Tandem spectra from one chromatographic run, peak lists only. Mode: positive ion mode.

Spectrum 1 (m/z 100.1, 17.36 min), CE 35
{58.9, 0.17}; {59.8, 1.00}

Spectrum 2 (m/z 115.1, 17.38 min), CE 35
{74.0, 1.00}; {83.2, 0.06}

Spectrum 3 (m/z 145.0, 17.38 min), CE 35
{102.1, 0.25}; {103.9, 1.00}

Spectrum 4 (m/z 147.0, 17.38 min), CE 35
{104.0, 0.04}; {105.0, 0.06}; {105.9, 1.00}

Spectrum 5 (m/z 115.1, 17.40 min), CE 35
{74.0, 1.00}; {83.0, 0.04}

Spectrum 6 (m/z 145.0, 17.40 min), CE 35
{102.2, 0.28}; {103.9, 1.00}

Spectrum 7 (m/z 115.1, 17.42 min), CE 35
{74.0, 1.00}; {83.0, 0.06}

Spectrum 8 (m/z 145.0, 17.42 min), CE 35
{102.2, 0.23}; {104.0, 1.00}

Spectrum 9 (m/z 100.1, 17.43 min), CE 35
{58.8, 0.21}; {59.9, 1.00}

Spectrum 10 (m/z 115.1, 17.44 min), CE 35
{74.0, 1.00}; {83.1, 0.05}

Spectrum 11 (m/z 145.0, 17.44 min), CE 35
{102.1, 0.24}; {103.9, 1.00}

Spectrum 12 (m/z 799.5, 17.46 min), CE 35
{519.6, 1.00}; {520.6, 0.45}; {521.3, 0.92}; {522.2, 0.29}

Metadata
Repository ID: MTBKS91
